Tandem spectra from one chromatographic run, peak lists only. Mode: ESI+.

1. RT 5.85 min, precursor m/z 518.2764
431.2479 (100)
449.2556 (97)
465.2464 (55)
413.2334 (52)
429.2325 (40)
467.2663 (35)
447.2403 (35)
432.2436 (21)
450.2571 (20)
414.2358 (15)
395.2258 (15)
468.2672 (14)
448.2447 (12)
466.2581 (12)

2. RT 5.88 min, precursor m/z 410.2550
309.2559 (100)
355.2611 (95)
373.2715 (39)
356.2645 (31)
337.2489 (25)
310.2600 (25)
215.1811 (16)
145.1035 (16)
357.2767 (14)
374.2771 (13)
338.2485 (11)
161.1337 (9)
245.1521 (9)
392.2437 (8)

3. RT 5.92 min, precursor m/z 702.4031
333.1792 (100)
287.1744 (16)
334.1834 (11)
474.2611 (8)
475.2627 (6)
229.1493 (6)
402.2343 (5)
199.1791 (4)

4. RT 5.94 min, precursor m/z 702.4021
333.1790 (100)
334.1805 (21)
474.2568 (11)
229.1534 (8)
587.3527 (7)
588.3427 (7)
119.0967 (7)
428.2455 (6)
658.1869 (6)
644.0034 (6)
243.1496 (5)
419.2206 (5)
700.3303 (5)
192.0740 (5)

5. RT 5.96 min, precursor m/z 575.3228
271.1802 (100)
299.1747 (38)
272.1829 (22)
319.1814 (19)
229.1529 (15)
300.1798 (14)
172.1153 (13)
158.0999 (12)
206.1021 (11)
124.1159 (10)
347.1763 (8)
412.2545 (6)
130.0671 (5)

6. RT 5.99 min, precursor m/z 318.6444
282.0269 (100)
256.0515 (31)
246.0079 (26)
264.0162 (25)
300.0383 (21)
202.0175 (10)
238.0379 (10)
199.1461 (10)
165.0915 (10)
185.1316 (9)
228.0573 (9)
283.0304 (8)
159.1185 (7)
210.0392 (7)

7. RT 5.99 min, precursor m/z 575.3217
271.1781 (100)
299.1750 (40)
319.1808 (24)
272.1842 (22)
158.0989 (20)
172.1151 (20)
206.1060 (14)
229.1555 (12)
116.0736 (9)
300.1743 (9)
412.2559 (8)
320.1917 (8)
273.1840 (7)
321.1893 (7)

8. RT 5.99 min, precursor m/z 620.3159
230.0431 (100)
620.3185 (52)
413.2669 (24)
231.0449 (9)
414.2745 (6)
208.0608 (5)
355.2574 (4)

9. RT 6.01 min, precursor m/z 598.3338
208.0590 (100)
162.0569 (92)
190.0485 (55)
355.2578 (45)
146.0599 (21)
356.2575 (15)
180.1022 (14)
337.2487 (12)
462.2597 (12)
209.0619 (9)
163.0582 (7)
191.0491 (5)
319.2363 (4)
227.1413 (4)

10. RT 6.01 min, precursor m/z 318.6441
282.0301 (100)
165.0941 (52)
246.0075 (41)
256.0485 (36)
264.0151 (36)
238.0423 (28)
222.0098 (25)
228.0551 (24)
254.0319 (24)
131.0882 (19)
220.0271 (16)
240.0194 (16)
213.1575 (16)
185.1330 (15)

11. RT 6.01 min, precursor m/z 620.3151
230.0423 (100)
620.3189 (47)
413.2633 (17)
231.0478 (9)
414.2675 (8)
540.0012 (8)
502.2604 (6)
148.0067 (5)
437.1996 (4)
355.2626 (4)
208.0602 (4)

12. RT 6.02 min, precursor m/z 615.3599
208.0606 (100)
355.2648 (45)
162.0564 (37)
190.0504 (32)
462.2635 (25)
146.0630 (24)
148.0078 (20)
356.2668 (15)
191.0530 (13)
209.0642 (13)
502.2547 (11)
230.0450 (10)
337.2530 (10)
190.9537 (8)

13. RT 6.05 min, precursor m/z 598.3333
162.0570 (100)
208.0612 (56)
190.0507 (49)
355.2615 (38)
163.0601 (10)
356.2635 (9)
209.0653 (7)
191.0530 (6)
180.1028 (6)
337.2514 (5)
227.1435 (4)

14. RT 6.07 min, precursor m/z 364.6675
282.0292 (100)
355.2690 (28)
300.0390 (21)
246.0065 (20)
356.2671 (19)
283.0330 (14)
319.2363 (9)
264.0206 (9)
261.1800 (8)
349.2386 (8)
107.0920 (7)
147.1195 (7)
151.1153 (7)
177.1368 (6)

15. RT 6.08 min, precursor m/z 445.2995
445.3008 (100)
153.1017 (15)
235.1088 (12)
146.1074 (12)
107.0858 (9)
209.1360 (7)
123.0401 (7)
104.1106 (7)
443.2878 (7)
179.1104 (6)
239.1775 (6)
401.2556 (6)
274.9868 (6)
97.1091 (6)

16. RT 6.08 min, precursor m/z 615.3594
208.0610 (100)
355.2621 (61)
162.0588 (41)
190.0523 (27)
148.0069 (23)
484.2509 (19)
356.2686 (17)
502.2516 (16)
209.0750 (15)
463.2671 (14)
520.2745 (14)
462.2674 (14)
480.2729 (13)
313.1493 (13)

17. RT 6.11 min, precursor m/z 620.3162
230.0403 (100)
539.9974 (45)
148.0065 (37)
413.2682 (27)
484.2358 (21)
502.2415 (14)
477.9887 (14)
558.0201 (13)
395.2544 (13)
520.2679 (12)
521.2653 (11)
107.0893 (11)
395.2323 (10)
393.9650 (10)

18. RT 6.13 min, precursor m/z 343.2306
181.0526 (100)
302.2201 (36)
95.0902 (36)
95.0547 (35)
316.2176 (32)
253.1040 (31)
335.1826 (31)
107.0512 (30)
167.0994 (27)
107.0851 (26)
178.1645 (26)
257.1060 (26)
334.2233 (26)
341.1477 (26)

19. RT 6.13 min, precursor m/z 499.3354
499.3408 (100)
497.3183 (23)
497.3581 (17)
183.1157 (10)
333.1453 (9)
337.2598 (9)
227.1390 (8)
194.9990 (8)
335.1856 (8)
217.0159 (8)
317.9671 (8)
437.1833 (7)
247.0783 (7)
245.0655 (7)

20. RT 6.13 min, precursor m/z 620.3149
230.0411 (100)
620.3220 (78)
540.0095 (64)
484.2488 (34)
148.0072 (29)
413.2581 (25)
558.0167 (25)
520.2664 (23)
475.9950 (22)
477.9791 (21)
395.2475 (17)
305.2083 (15)
413.9692 (15)
503.2673 (14)

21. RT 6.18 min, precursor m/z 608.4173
357.2767 (100)
358.2802 (27)
449.2532 (10)
608.4171 (7)
467.2646 (6)
359.2822 (5)
339.2657 (4)

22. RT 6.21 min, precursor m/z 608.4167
357.2785 (100)
358.2824 (26)
449.2569 (7)
467.2697 (6)
608.4218 (6)
339.2682 (5)

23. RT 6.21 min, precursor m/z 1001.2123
608.4177 (100)
608.9195 (89)
609.4214 (37)
805.0659 (11)
804.5613 (11)
609.9229 (9)
357.2769 (7)
805.5677 (7)
610.4131 (5)
823.5437 (5)
785.5888 (4)

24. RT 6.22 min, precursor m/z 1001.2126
608.4204 (100)
608.9215 (82)
609.4240 (29)
805.0671 (17)
357.2726 (16)
805.5769 (13)
804.5673 (11)
823.5431 (9)
610.4183 (7)
824.5411 (7)
375.2840 (6)
609.9156 (6)
785.6057 (5)
358.2841 (4)

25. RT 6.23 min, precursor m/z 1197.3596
807.5724 (100)
808.5772 (42)
805.5562 (16)
413.2637 (16)
415.2794 (14)
806.5595 (9)
809.5813 (7)

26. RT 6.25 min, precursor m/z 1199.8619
413.2642 (100)
415.2783 (72)
807.5731 (66)
808.5787 (37)
414.2667 (26)
805.5596 (18)
416.2819 (17)
433.2906 (11)
806.5646 (10)
809.5811 (9)
419.1829 (5)

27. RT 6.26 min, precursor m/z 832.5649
440.2746 (100)
299.2561 (85)
422.2654 (22)
441.2747 (18)
300.2594 (14)
437.1895 (8)
268.2646 (7)
379.2210 (7)
445.2004 (7)
442.2678 (7)
357.2772 (6)
437.2580 (5)
443.2809 (5)
438.1901 (5)

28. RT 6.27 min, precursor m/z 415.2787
413.2635 (100)
415.2771 (72)
147.1199 (18)
133.1046 (8)
357.2787 (8)
247.1703 (8)
161.1336 (8)
159.1188 (7)
107.0891 (7)
221.1555 (7)
337.2477 (6)
145.1031 (5)
199.1453 (5)
135.1198 (5)

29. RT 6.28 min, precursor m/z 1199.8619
415.2798 (100)
807.5748 (60)
413.2652 (53)
808.5733 (33)
416.2843 (28)
433.2908 (22)
414.2674 (17)
809.5781 (7)
805.5548 (7)
806.5609 (5)
419.1803 (5)

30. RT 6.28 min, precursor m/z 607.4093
357.2776 (100)
358.2798 (18)
447.2400 (10)
359.2861 (9)
449.2567 (7)
467.2607 (7)
415.2890 (6)
410.7554 (6)
357.2318 (6)
604.2946 (5)
600.4055 (5)
412.2653 (4)
411.7606 (4)

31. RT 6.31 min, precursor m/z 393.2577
393.2595 (100)
133.1050 (19)
207.1382 (16)
145.1083 (10)
233.0769 (10)
107.0902 (10)
147.1186 (9)
114.0975 (8)
85.0332 (8)
205.0811 (8)
119.0943 (8)
238.0831 (8)
91.0603 (8)
131.0955 (8)

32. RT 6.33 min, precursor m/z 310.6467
266.0324 (100)
240.0522 (26)
230.0119 (24)
238.0363 (19)
248.0190 (16)
284.0432 (16)
267.0393 (15)
222.0420 (9)
145.1031 (8)
254.2047 (8)
171.1179 (8)
213.1669 (7)
147.1210 (6)
209.1333 (5)

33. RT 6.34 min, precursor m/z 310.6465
266.0318 (100)
248.0226 (34)
147.1202 (29)
238.0359 (22)
107.0874 (19)
240.0544 (17)
284.0474 (14)
213.1631 (13)
267.0355 (13)
254.2027 (12)
222.0419 (12)
202.0182 (12)
184.0114 (11)
185.1356 (11)

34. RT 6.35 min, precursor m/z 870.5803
478.2940 (100)
337.2734 (55)
479.2942 (29)
460.2859 (21)
393.2631 (21)
216.0672 (16)
338.2741 (15)
488.3286 (8)
501.3564 (8)
479.2247 (8)
276.1197 (7)
237.1111 (7)
173.0216 (6)
461.2879 (6)

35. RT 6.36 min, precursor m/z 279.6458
184.0740 (100)
104.1100 (34)
228.9791 (33)
216.9789 (30)
125.0034 (23)
190.9646 (20)
149.0114 (14)
112.9945 (12)
136.9312 (12)
86.1023 (12)
246.9933 (9)
240.0977 (9)
95.0911 (8)
131.0062 (8)

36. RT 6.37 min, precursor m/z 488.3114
488.3121 (100)
184.0753 (15)
231.0279 (15)
104.1125 (10)
338.2053 (8)
270.0204 (8)
355.2558 (8)
340.2459 (7)
428.2120 (7)
131.0911 (7)
431.1820 (7)
315.1417 (7)
135.1202 (7)
196.0843 (7)

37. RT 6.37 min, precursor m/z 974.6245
192.0659 (100)
542.3197 (51)
104.1111 (20)
520.3361 (15)
582.3392 (15)
355.2586 (14)
604.3218 (13)
193.0712 (12)
543.3264 (11)
521.3400 (9)
605.3329 (7)
483.2443 (6)
564.3268 (5)
546.3252 (5)

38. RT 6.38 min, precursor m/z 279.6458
184.0742 (100)
216.9787 (39)
104.1116 (30)
125.0030 (22)
228.9794 (21)
190.9628 (17)
131.0039 (15)
198.9679 (13)
112.9949 (12)
136.9337 (10)
149.0127 (10)
86.1010 (9)
192.9614 (9)
162.9471 (8)

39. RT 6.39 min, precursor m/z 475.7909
184.0749 (100)
449.2532 (84)
431.2446 (63)
467.2651 (62)
104.1113 (41)
280.1431 (40)
473.1941 (27)
447.2430 (26)
240.0994 (25)
474.2868 (23)
475.7979 (22)
185.0705 (22)
465.2499 (21)
413.2361 (20)

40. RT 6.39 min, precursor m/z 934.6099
542.3187 (100)
543.3224 (27)
483.2489 (12)
104.1103 (12)

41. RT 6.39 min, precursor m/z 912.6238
520.3370 (100)
521.3399 (29)
104.1112 (24)
542.3207 (22)
184.0748 (14)
543.3178 (6)
522.3464 (5)
483.2464 (5)

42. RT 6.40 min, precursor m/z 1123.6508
542.3172 (100)
543.3226 (30)
520.3387 (21)
104.1091 (15)
105.1158 (9)
521.3388 (8)
605.3281 (7)
736.2930 (7)
205.0490 (7)
520.2536 (6)
966.5155 (6)
529.3893 (6)
615.3256 (6)
325.2192 (6)

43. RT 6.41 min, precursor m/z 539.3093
483.2445 (100)
104.1116 (41)
483.1827 (8)
337.2728 (7)
484.2583 (6)
146.9838 (6)
504.3380 (4)
424.4709 (4)
137.0640 (4)

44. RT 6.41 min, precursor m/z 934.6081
542.3203 (100)
543.3215 (33)
104.1111 (18)
483.2386 (16)
184.0791 (7)
544.3287 (6)
755.8335 (6)
525.2946 (5)
484.2696 (5)
520.3271 (5)
207.0742 (5)
520.2747 (5)
282.2716 (4)
575.3487 (4)

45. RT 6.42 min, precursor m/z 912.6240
520.3389 (100)
521.3380 (33)
104.1112 (24)
184.0764 (24)
542.3180 (15)
522.3474 (9)
543.3238 (8)
502.2781 (8)
521.2582 (6)
502.3273 (6)
196.0618 (6)
438.2075 (6)
518.2989 (5)
437.2964 (5)

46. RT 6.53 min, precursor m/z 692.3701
692.3696 (100)
282.2800 (30)
391.2328 (8)
380.2268 (7)
313.2675 (6)
528.2941 (5)
127.0416 (5)
611.3199 (5)
173.0997 (5)
353.2263 (5)
431.2407 (5)
184.0711 (5)
248.0826 (5)
300.2834 (5)

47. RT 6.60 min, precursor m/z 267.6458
184.0744 (100)
104.1110 (69)
190.9642 (51)
216.9785 (43)
228.9791 (22)
112.9956 (18)
125.0024 (16)
149.0136 (15)
198.9681 (15)
246.9861 (14)
131.0058 (14)
180.9555 (12)
105.1116 (12)
167.0262 (11)

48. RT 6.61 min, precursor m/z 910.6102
518.3188 (100)
104.1104 (54)
519.3215 (27)
459.2468 (26)
520.3314 (12)
184.0723 (11)
460.2518 (8)
299.2554 (6)
199.0425 (5)
155.0178 (5)
244.1299 (5)
496.3322 (5)
199.1446 (5)
178.0252 (5)

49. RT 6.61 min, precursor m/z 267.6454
184.0750 (100)
104.1086 (33)
172.9561 (28)
125.0023 (27)
228.9742 (24)
190.9641 (21)
216.9820 (17)
130.9996 (16)
136.9326 (15)
112.9952 (13)
217.9811 (13)
241.0987 (12)
210.9726 (11)
148.9876 (9)

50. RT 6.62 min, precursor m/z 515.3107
459.2468 (100)
104.1120 (42)
513.2908 (7)
460.2491 (7)
313.2719 (7)
146.9816 (7)
184.0753 (5)
86.1001 (5)
478.3149 (5)

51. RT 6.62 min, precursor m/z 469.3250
469.3280 (100)
155.0114 (13)
184.0739 (10)
135.1217 (8)
209.1285 (6)
279.1305 (5)
144.1401 (5)
138.0959 (5)
104.1127 (5)
176.1148 (4)
178.1823 (4)
329.1893 (4)
172.1304 (4)
93.0692 (4)

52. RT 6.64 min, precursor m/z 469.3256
469.3293 (100)
104.1100 (11)
149.0995 (9)
303.1994 (8)
81.0375 (8)
228.9752 (8)
281.1362 (7)
467.2620 (7)
212.0046 (7)
237.1085 (7)
303.0786 (7)
451.0820 (6)
107.0930 (6)
155.0110 (6)

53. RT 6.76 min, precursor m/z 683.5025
683.5048 (100)
352.2552 (4)
184.0786 (3)
351.2535 (2)
449.1938 (2)
485.2609 (2)
681.3585 (2)
544.3483 (2)
213.0276 (2)
426.1953 (2)
237.1078 (2)
357.2322 (1)
149.0233 (1)
551.1509 (1)

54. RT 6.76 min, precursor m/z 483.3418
483.3409 (100)
184.0746 (92)
313.2734 (51)
104.1112 (41)
480.3425 (36)
125.0049 (33)
181.0273 (24)
185.0793 (17)
240.0994 (15)
481.3421 (12)
314.2774 (10)
98.9856 (8)
437.2636 (6)
126.0051 (6)

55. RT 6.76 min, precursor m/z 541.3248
485.2651 (100)
104.1119 (59)
539.3187 (25)
486.2650 (10)
146.9836 (8)
483.2514 (6)
339.2839 (5)
504.3288 (4)

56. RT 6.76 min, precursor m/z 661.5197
279.2311 (100)
261.2221 (28)
280.2350 (21)
297.2411 (20)
95.0897 (11)
161.1350 (10)
109.1045 (8)
173.1363 (7)
104.1105 (6)
181.1248 (6)
209.1593 (6)
149.1358 (5)
298.2421 (5)
393.2608 (5)

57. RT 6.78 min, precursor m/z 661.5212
279.2310 (100)
261.2249 (27)
297.2378 (19)
280.2347 (18)
95.0875 (13)
187.1475 (10)
123.1218 (9)
318.1406 (8)
137.1030 (8)
293.2082 (8)
363.1517 (8)
147.1188 (7)
659.4229 (7)
545.2386 (7)

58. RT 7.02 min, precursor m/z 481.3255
481.3286 (100)
187.0386 (20)
317.2451 (12)
133.1083 (9)
329.1985 (8)
253.1056 (8)
353.1975 (7)
437.2502 (7)
240.0938 (7)
155.0116 (7)
184.0818 (7)
155.0892 (6)
123.1214 (6)
190.1344 (6)

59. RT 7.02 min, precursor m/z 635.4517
355.2116 (100)
337.2009 (49)
261.1044 (24)
356.2137 (23)
321.2352 (15)
635.4424 (9)
502.2602 (8)
633.3697 (8)
359.2011 (8)
487.2468 (8)
262.1146 (7)
490.9781 (7)
109.1054 (7)
309.2325 (7)

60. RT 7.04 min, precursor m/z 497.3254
184.0737 (100)
104.1075 (16)
175.1549 (10)
155.0130 (10)
133.0888 (10)
130.0940 (9)
396.2321 (8)
299.1559 (8)
175.0779 (8)
293.1828 (7)
186.0879 (7)
495.3015 (7)
138.0717 (6)
243.1687 (6)

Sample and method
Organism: Mus musculus
Mass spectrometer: maXis 4G
Sample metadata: time: time point 2; material: feces; extract: methanol-water (7:3); treatment: phenylalanocholic, leucocholic and tyrosocholic acid gavage
Data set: Bile acids gavage experiment
Keywords: bile acids, mice
